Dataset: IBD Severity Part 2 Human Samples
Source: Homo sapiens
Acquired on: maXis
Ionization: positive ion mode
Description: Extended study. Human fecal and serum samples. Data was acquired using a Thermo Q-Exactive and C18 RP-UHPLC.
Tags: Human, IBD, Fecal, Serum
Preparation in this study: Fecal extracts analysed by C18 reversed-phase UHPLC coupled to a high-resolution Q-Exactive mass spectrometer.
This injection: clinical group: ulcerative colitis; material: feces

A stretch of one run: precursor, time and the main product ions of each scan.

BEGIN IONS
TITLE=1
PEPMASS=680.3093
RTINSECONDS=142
143.0700 999
161.0803 256
185.0797 215
101.0585 157
261.1328 116
167.0703 98
97.0279 92
186.0823 92
87.0431 90
243.1244 87
203.0918 83
81.0348 64
113.0618 62
221.1039 56
338.1365 52
120.0717 51
121.0783 48
622.0165 46
144.0752 43
586.1982 43
119.0681 42
145.0493 38
560.1719 37
507.7569 36
END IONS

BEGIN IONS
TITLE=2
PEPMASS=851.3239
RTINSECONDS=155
644.0068 999
851.3228 395
231.0648 243
645.0098 93
232.0659 87
203.0937 80
228.0680 68
848.2554 59
702.1896 56
END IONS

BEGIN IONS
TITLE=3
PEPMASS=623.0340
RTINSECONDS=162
623.0314 999
540.0042 667
477.9879 248
558.0164 204
393.9729 133
475.9913 120
455.9874 94
413.9741 84
415.9688 84
541.0084 80
351.9599 46
457.9849 39
331.9515 38
END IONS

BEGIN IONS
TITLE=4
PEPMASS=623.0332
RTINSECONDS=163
623.0303 999
540.0072 842
477.9888 289
558.0167 247
475.9929 140
455.9898 120
415.9722 108
413.9796 104
393.9716 100
331.9547 81
541.0101 72
457.9808 55
289.9461 53
478.9887 47
333.9464 44
351.9607 37
395.9705 35
269.9355 34
END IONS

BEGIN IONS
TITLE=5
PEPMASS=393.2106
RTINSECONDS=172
393.2108 999
120.0795 144
86.0958 127
110.0742 81
277.0942 48
201.0506 45
305.1285 42
136.0763 41
298.1451 41
280.0882 41
129.1004 40
98.0623 38
260.0901 38
285.1210 37
195.0948 37
214.0853 36
288.1663 35
242.0883 34
306.1486 33
331.0999 33
72.0778 32
238.0916 32
68.0498 32
236.0906 31
240.0958 31
281.1589 31
END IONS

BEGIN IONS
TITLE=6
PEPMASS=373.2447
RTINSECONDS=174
223.0283 999
205.0175 577
241.0392 495
187.0069 347
259.0489 107
214.1072 106
129.0673 90
233.1660 87
86.0960 84
224.0303 82
206.0206 77
110.0659 65
197.1295 62
227.0245 60
242.0443 56
196.1436 55
84.0434 55
188.0076 51
72.0819 49
321.0696 47
121.0864 46
84.0820 41
70.0674 41
208.0916 40
215.1409 39
200.1349 37
120.0818 36
137.0593 33
END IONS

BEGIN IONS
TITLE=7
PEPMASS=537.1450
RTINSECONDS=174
223.0280 999
241.0382 961
205.0173 799
371.0802 353
389.0909 185
259.0491 143
224.0310 117
187.0074 105
242.0428 96
372.0832 80
206.0206 74
390.0932 36
225.0313 23
END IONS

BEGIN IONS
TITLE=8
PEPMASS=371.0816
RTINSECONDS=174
223.0278 999
205.0175 895
241.0381 557
187.0065 528
206.0212 97
224.0312 92
259.0480 68
242.0425 51
188.0107 47
86.0970 47
161.0276 28
225.0290 25
132.9953 23
197.1312 20
END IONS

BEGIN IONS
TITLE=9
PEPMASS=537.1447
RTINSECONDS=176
223.0275 999
241.0386 908
205.0175 753
371.0800 354
389.0899 178
259.0491 120
242.0419 105
224.0314 105
187.0064 97
372.0813 66
206.0208 63
390.0938 45
END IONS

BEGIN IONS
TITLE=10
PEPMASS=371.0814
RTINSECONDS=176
205.0170 999
223.0284 985
241.0382 625
187.0068 565
224.0317 145
242.0414 85
206.0212 67
188.0092 60
259.0471 59
86.0951 34
207.0196 32
181.0172 28
179.0387 26
243.0419 22
225.0247 21
END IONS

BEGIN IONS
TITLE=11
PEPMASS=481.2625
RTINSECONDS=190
481.2608 999
110.0699 144
164.0687 106
70.0660 84
188.0831 81
219.1093 73
226.1532 72
284.0588 72
86.0956 71
166.0851 66
157.1352 65
208.0734 65
129.1017 64
209.1408 63
159.0009 62
136.0755 60
333.1087 60
193.0915 58
315.0751 57
349.1665 57
134.0977 54
394.1054 54
163.0404 52
173.1277 52
120.0818 51
242.0814 51
437.1557 49
264.1045 48
END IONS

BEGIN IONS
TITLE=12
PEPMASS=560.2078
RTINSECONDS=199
403.0981 999
404.0986 251
136.0768 121
263.1379 99
405.0917 92
180.1019 91
116.0680 88
200.1121 82
215.1391 82
414.1745 78
185.0717 77
247.1130 76
386.0875 76
279.1376 72
297.1412 72
185.1296 69
228.1314 69
433.0887 69
333.1126 67
110.0728 66
137.0624 66
411.2140 65
84.0819 64
166.0865 62
456.1696 62
422.6872 61
229.1081 60
290.1554 60
END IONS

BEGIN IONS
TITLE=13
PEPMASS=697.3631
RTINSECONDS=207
697.3618 999
163.0421 7
246.1478 7
694.2552 7
212.1043 6
695.3012 5
84.0434 5
303.1634 5
END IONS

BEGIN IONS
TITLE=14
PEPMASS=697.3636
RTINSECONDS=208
697.3624 999
137.0586 8
381.1295 8
574.2186 7
86.0988 6
156.0778 6
293.0991 6
695.2445 6
70.0655 5
225.1234 5
695.3176 5
END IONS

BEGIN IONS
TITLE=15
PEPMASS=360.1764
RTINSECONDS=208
86.0957 999
199.1785 557
360.1753 482
245.1858 290
227.1745 214
120.0803 193
148.0711 151
159.0894 125
149.0720 124
239.0686 118
162.0548 112
218.0840 109
132.0990 106
321.1234 101
151.0916 99
192.0694 99
136.0750 98
191.0708 98
215.0540 98
241.1330 97
273.1476 97
251.0965 94
309.0675 94
335.6563 94
343.1648 94
246.1932 93
297.1284 90
358.1681 86
END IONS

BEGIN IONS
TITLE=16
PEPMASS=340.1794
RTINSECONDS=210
164.0700 999
340.1785 602
182.0796 345
165.0730 183
175.0634 134
119.0489 132
188.0688 119
265.0852 116
136.0806 109
98.0599 105
189.0404 102
196.1052 102
275.1575 102
183.0831 95
166.0743 93
326.0327 93
116.0693 92
201.1192 90
275.0504 89
176.0690 84
165.1409 83
326.1403 83
329.0462 83
END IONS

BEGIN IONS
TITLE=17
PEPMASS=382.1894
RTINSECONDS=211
382.1883 999
380.1830 83
120.0812 60
291.1354 52
166.0855 39
180.0997 38
136.0781 35
260.1265 34
379.1888 34
70.0654 33
89.0582 31
267.1738 31
209.1411 30
84.0802 28
153.0659 27
339.0864 27
262.1382 26
379.6798 26
259.1225 26
281.1239 26
332.0828 25
203.1022 25
185.0146 24
262.1122 24
380.1436 23
END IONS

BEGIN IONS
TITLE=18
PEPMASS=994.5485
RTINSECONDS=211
768.3806 999
994.5439 561
769.3762 216
644.0194 104
671.3349 62
770.3849 55
622.0190 55
275.1006 52
991.5200 47
962.5984 43
808.4243 42
371.1909 42
507.8045 41
681.2696 41
992.0368 41
END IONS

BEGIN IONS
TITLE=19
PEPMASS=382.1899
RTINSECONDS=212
382.1888 999
180.1011 393
352.1675 118
89.0592 114
379.6774 105
303.1705 85
380.2155 85
215.0544 83
234.1126 83
314.1541 82
325.0927 80
254.0951 79
123.0682 77
334.2046 76
379.1789 75
259.1239 69
END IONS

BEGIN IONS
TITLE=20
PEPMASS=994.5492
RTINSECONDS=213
768.3793 999
994.5433 444
644.0060 389
769.3834 278
645.0177 84
992.4102 66
369.1721 61
790.4957 56
924.2106 54
882.5010 53
375.1398 52
858.2507 52
526.1573 51
476.1521 49
770.4185 49
651.2520 47
734.3267 47
811.3535 47
END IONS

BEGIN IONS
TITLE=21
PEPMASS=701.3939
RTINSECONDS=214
701.3924 999
86.0965 19
180.1020 10
698.3635 8
136.0734 7
70.0652 6
247.0626 6
649.1851 6
652.3361 6
301.1212 6
116.0714 6
574.0856 6
462.1137 5
545.9688 5
622.0118 5
89.0598 5
171.1127 5
217.0846 5
341.1671 5
201.1230 5
543.7061 5
293.0882 5
404.1604 5
END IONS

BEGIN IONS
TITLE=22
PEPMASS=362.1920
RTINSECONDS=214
362.1909 999
187.1435 73
359.6797 62
235.1441 60
360.1682 59
123.0474 59
196.0852 56
195.0800 56
111.0420 53
130.0669 52
175.0720 51
168.0661 50
218.0767 46
289.9392 46
217.0822 41
271.1037 40
120.0798 39
329.1010 39
337.6618 39
END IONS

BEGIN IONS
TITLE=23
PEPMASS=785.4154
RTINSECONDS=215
785.4139 999
783.2949 11
166.0853 10
243.1320 9
600.2062 8
221.1374 8
764.4420 7
768.4661 7
781.3420 7
725.2598 7
616.6535 7
730.5573 7
345.1085 7
346.1272 7
762.7562 6
782.3533 6
470.2534 6
766.2773 6
782.2595 6
END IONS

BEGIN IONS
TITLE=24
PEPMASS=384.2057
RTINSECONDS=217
384.2043 999
260.1271 72
381.6974 51
261.1277 50
381.1949 37
382.2005 36
126.0902 35
264.1208 32
240.0796 31
180.1044 29
144.0781 29
217.0834 28
299.1010 28
264.1468 26
382.1627 26
156.0785 25
295.1053 25
376.1093 25
265.1179 24
340.1268 22
321.1276 22
221.0816 21
END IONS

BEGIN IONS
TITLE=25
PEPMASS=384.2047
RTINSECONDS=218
384.2026 999
338.1866 269
260.1296 183
210.0894 76
84.0822 65
180.1004 64
339.1874 60
86.0975 51
340.1902 46
258.1245 45
382.2199 42
89.0578 38
175.1199 36
272.0934 36
162.0899 34
256.1006 33
321.1026 32
291.1305 32
226.1094 31
327.1538 31
134.0905 29
203.0715 29
223.1445 29
255.1074 29
381.6948 29
207.0789 28
176.0855 28
264.1162 28
END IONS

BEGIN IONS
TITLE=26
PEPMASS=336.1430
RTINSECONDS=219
164.0708 999
136.0755 759
124.0746 129
182.0834 55
122.0608 50
165.0746 49
91.0556 47
126.0939 37
230.1148 36
106.0641 35
180.1023 35
275.1453 34
96.0793 31
120.0810 30
170.0605 29
169.0595 29
86.0968 28
137.0820 28
137.0603 27
130.0658 26
149.0630 26
210.0574 26
187.1078 25
165.1087 23
217.1276 23
247.1132 23
83.0576 22
139.0354 22
END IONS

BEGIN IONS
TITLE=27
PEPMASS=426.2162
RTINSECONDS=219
426.2142 999
180.1019 311
423.7054 44
419.2229 23
305.1840 21
424.2042 21
116.0712 18
181.1016 18
223.1575 15
346.2246 15
159.0929 14
364.1235 13
423.1994 13
401.6991 12
411.1754 12
89.0612 11
303.1723 11
126.0890 10
240.0592 10
424.1641 10
252.1271 10
299.1074 10
357.1542 10
351.1380 10
382.1326 10
83.0867 10
393.2069 10
86.0970 9
END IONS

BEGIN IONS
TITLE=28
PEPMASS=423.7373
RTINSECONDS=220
180.1023 999
181.1063 92
305.1880 56
126.0920 29
363.1229 27
220.0271 26
116.0700 25
346.2259 24
110.0725 22
256.0501 21
203.1029 21
END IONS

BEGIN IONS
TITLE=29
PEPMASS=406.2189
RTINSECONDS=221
406.2167 999
279.1326 92
206.1174 60
166.0880 57
180.1044 46
177.1087 42
89.0585 32
403.7175 32
404.2153 31
362.1031 29
116.0725 29
403.2104 28
207.1129 26
337.1225 20
404.1499 20
388.1366 20
312.1209 20
379.1534 19
300.1244 19
375.1136 19
133.0847 18
258.1024 18
404.1058 18
369.1358 17
178.0577 16
END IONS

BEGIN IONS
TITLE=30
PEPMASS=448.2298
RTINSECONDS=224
448.2281 999
341.1436 107
405.1559 80
424.2082 76
423.1686 74
359.1526 54
343.1606 51
325.1469 47
377.1650 44
441.1773 42
445.7271 39
361.1673 37
323.1353 33
86.0969 29
423.2041 27
387.1476 27
446.2172 27
388.1469 23
406.1562 23
445.2255 23
84.9595 21
393.2064 20
428.1335 19
188.0743 17
177.1045 17
360.1561 17
102.9715 17
324.1425 17
END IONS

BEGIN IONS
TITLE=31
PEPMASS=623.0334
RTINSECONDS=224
623.0320 999
540.0059 720
558.0179 232
477.9893 206
475.9937 148
393.9727 116
455.9863 108
415.9753 87
541.0098 73
331.9538 61
413.9778 51
351.9635 49
478.9808 40
457.9791 35
END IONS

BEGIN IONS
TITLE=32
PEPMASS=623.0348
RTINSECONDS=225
540.0059 999
623.0334 960
477.9879 360
558.0165 292
393.9720 185
475.9942 167
541.0110 146
455.9884 129
415.9696 104
413.9767 99
331.9556 83
351.9624 83
457.9846 78
373.9677 64
305.1849 49
329.9584 48
352.9467 47
180.1047 43
395.9669 42
291.9416 39
290.9281 37
269.9377 36
394.9673 35
END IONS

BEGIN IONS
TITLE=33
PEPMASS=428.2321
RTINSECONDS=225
428.2296 999
426.2231 81
425.2271 69
180.1013 56
304.0901 32
89.0590 26
120.0847 23
426.0909 23
403.2068 21
303.1404 19
306.1566 19
301.0990 19
367.1790 19
415.1122 19
171.1164 19
281.1648 17
END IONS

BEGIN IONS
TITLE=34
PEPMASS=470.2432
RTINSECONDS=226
470.2403 999
347.1721 221
182.0931 81
467.2324 56
468.2353 36
467.7398 33
180.1002 29
348.1773 22
166.0887 19
86.0978 16
120.0830 15
168.0766 15
311.1092 14
293.1824 12
181.1065 12
245.1880 12
199.0655 11
435.2292 11
414.1577 11
336.1483 10
299.0918 10
69.0349 10
126.0886 10
84.0793 9
153.0943 9
156.0768 9
261.1249 9
104.0517 9
END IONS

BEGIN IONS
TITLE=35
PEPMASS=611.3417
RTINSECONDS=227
611.3414 999
470.2650 645
486.2608 575
345.1806 427
343.1648 271
487.2636 169
344.1709 148
471.2660 137
609.3264 88
468.2530 73
346.1834 69
608.3055 60
591.3140 60
166.0862 51
180.1026 51
469.2549 48
608.8174 43
472.2682 37
488.2705 36
565.3067 33
466.2342 31
303.1725 28
592.3238 25
126.0906 24
346.1154 23
181.1093 19
434.1511 19
438.1709 18
END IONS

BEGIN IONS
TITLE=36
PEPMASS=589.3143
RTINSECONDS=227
589.3115 999
586.3003 200
586.8062 85
587.3029 49
133.0866 44
180.0997 31
371.2295 24
177.1147 19
586.2045 19
262.1348 18
305.1881 17
523.2691 17
361.1803 17
215.1383 16
587.1619 15
215.1126 15
87.0451 15
168.1023 14
574.2845 13
239.1468 13
419.2235 13
227.1778 13
327.1297 13
362.1632 13
321.1175 12
553.2630 12
383.2261 12
445.7176 12
END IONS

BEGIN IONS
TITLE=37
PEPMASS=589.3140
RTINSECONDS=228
589.3120 999
586.3033 129
586.8080 98
587.3032 59
89.0599 43
180.1022 29
133.0847 28
305.1878 19
215.1413 19
289.0952 17
437.2358 15
403.1591 13
393.2134 13
287.1479 13
587.2224 12
243.1219 12
511.1458 12
273.2247 12
389.9532 12
177.1123 11
525.2977 11
587.5602 11
447.0938 10
380.1152 10
586.3619 10
568.2023 10
317.1400 9
469.3044 9
END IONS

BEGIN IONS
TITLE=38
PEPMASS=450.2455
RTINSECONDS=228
450.2437 999
448.2290 139
447.2358 61
180.1020 32
166.0854 30
86.0977 27
331.0879 27
306.1523 26
378.1308 25
402.1053 23
361.1389 23
413.1107 23
159.0923 22
448.1843 22
381.1080 21
448.7336 21
270.1280 21
369.1338 20
397.1431 20
185.1258 19
404.1652 19
433.1931 18
240.1082 18
293.1823 18
387.1384 18
127.0874 18
343.1471 18
428.1699 17
END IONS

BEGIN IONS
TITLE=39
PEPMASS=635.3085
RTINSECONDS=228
343.1661 999
344.1685 229
633.3388 216
635.3116 185
510.2219 49
511.2261 47
343.1277 40
345.1734 35
180.1000 34
467.2407 31
86.0953 30
215.1384 22
376.1581 21
468.2518 21
END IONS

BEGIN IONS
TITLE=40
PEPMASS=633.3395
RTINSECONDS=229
633.3389 999
343.1642 256
630.3274 159
344.1718 144
512.2346 95
133.0871 95
469.2552 56
630.8303 51
631.3284 51
631.2732 48
166.0854 44
303.1645 37
630.2651 37
460.1243 33
345.1743 32
468.2537 29
602.1505 29
341.1490 28
116.0697 28
605.2388 28
180.1032 28
529.1597 27
592.9766 26
619.3644 26
631.2253 26
231.0705 24
328.2612 24
341.0274 24
END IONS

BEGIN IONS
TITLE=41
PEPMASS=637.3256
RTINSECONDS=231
344.1731 999
343.1655 365
637.3231 325
345.1774 198
469.2567 197
512.2395 155
470.2616 77
346.1796 40
513.2430 34
633.8354 30
468.2501 29
END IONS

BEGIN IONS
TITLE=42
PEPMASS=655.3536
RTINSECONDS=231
655.3510 999
652.3389 173
652.8436 109
180.1007 67
507.2657 52
653.3192 41
653.3543 40
525.2702 30
638.3124 26
635.2523 26
526.2835 24
305.1635 24
594.3079 23
345.1394 23
608.3053 23
652.2091 22
245.1171 22
352.1725 21
333.1988 21
653.8485 21
375.2281 21
379.2354 21
415.2166 20
596.2094 20
652.1592 19
539.2337 19
442.2310 18
227.0973 18
END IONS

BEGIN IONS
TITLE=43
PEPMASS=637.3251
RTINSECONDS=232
344.1736 999
637.3253 390
343.1650 357
633.8422 349
634.3432 218
345.1750 207
469.2554 191
512.2399 128
634.8423 66
470.2623 56
513.2452 51
346.1808 24
468.2470 23
633.3391 23
510.2265 21
END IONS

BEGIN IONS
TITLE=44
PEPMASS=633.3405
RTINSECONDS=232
633.3389 999
630.3293 130
630.8342 88
133.0859 59
631.3317 34
344.1752 34
469.2538 33
512.2371 32
631.8362 19
221.1381 15
177.1136 13
89.0573 13
631.2227 9
261.1324 9
630.2433 8
180.0982 8
393.2101 8
178.1189 8
437.2375 8
622.8454 8
345.1834 7
129.0517 7
199.0961 7
309.1663 7
331.1745 7
468.2413 7
525.2872 7
470.2562 7
END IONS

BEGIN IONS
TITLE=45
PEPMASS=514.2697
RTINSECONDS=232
514.2677 999
511.2591 60
471.1383 53
229.1519 46
512.2507 40
208.0969 35
511.7579 35
512.2797 34
494.3019 32
512.2139 30
453.1236 28
289.0786 24
287.2004 24
120.0827 23
168.1031 23
86.0983 23
241.2008 22
511.2018 21
458.6853 21
427.1276 21
305.1906 20
69.0326 20
261.1862 19
115.0822 19
371.1607 19
448.1048 19
496.2411 19
304.1691 18
END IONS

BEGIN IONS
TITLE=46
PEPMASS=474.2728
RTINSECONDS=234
182.0922 999
346.1848 216
136.0869 165
183.0943 82
180.1022 77
272.1399 68
345.1769 59
170.0916 54
471.2691 49
166.0874 42
126.0918 34
168.1016 34
347.1849 34
89.0589 32
474.2783 31
293.1900 30
273.1300 27
167.0885 27
333.1430 25
109.0802 24
178.0952 21
END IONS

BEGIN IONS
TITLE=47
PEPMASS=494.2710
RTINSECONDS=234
494.2722 999
492.2520 234
471.1335 103
206.0833 87
86.0961 58
180.1017 57
491.7666 56
344.1840 51
491.2585 51
296.1147 49
492.7675 47
311.0801 44
398.3373 44
491.2094 43
491.3026 43
305.1749 42
181.1024 40
70.0620 40
491.6872 40
202.0844 39
242.1849 39
363.1465 39
301.1568 37
396.3302 36
349.1737 36
374.1140 35
130.0670 34
436.1134 34
END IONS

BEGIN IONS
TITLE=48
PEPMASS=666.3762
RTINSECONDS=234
635.3036 999
355.0494 849
349.1837 779
663.3130 608
180.1022 563
89.0602 525
636.3176 471
641.3234 458
663.8343 439
633.3345 433
177.1124 414
525.2860 375
375.1966 363
333.0551 360
663.1953 328
664.2969 318
375.1721 315
634.3385 305
116.0691 299
133.0872 293
641.4612 293
516.2516 280
631.2867 280
261.1279 277
544.1866 267
664.2103 258
646.2635 251
662.8367 223
END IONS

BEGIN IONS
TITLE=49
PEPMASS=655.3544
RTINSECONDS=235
655.3511 999
652.3432 135
133.0869 83
652.8494 77
653.3532 44
89.0598 36
305.1612 27
177.1130 26
195.1241 20
481.2670 20
199.0947 14
180.1019 13
261.1311 12
137.0589 10
331.1757 10
341.1488 10
239.1556 10
265.1614 10
349.1860 10
175.0944 10
269.1362 9
443.3102 9
183.1536 9
437.2436 9
283.1491 8
652.1558 8
346.1414 8
344.1689 8
END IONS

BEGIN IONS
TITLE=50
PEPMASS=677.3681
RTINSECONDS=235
677.3628 999
674.3564 111
674.8577 103
133.0869 79
675.3592 48
675.8574 30
675.2529 23
177.1135 22
371.2271 21
134.0888 19
331.1714 18
89.0588 16
287.1480 16
283.1777 16
155.0691 13
349.1811 13
195.1221 12
674.2430 12
481.2546 11
261.1370 11
327.2045 11
217.1019 10
437.2434 10
375.1926 9
239.1506 9
667.3701 9
656.3364 9
675.1740 9
END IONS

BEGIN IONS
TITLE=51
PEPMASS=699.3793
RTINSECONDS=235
699.3782 999
696.3704 130
696.8728 79
89.0599 38
644.0032 38
697.3616 32
87.0434 24
349.1822 23
696.2961 22
689.3818 21
688.8790 19
177.1132 17
355.0469 17
133.0853 16
697.2092 16
525.7542 14
293.1841 14
319.1668 14
696.2656 13
565.2688 12
697.1727 12
313.0912 12
409.1187 12
499.2105 12
619.3195 12
137.0594 12
470.2073 11
527.0892 11
END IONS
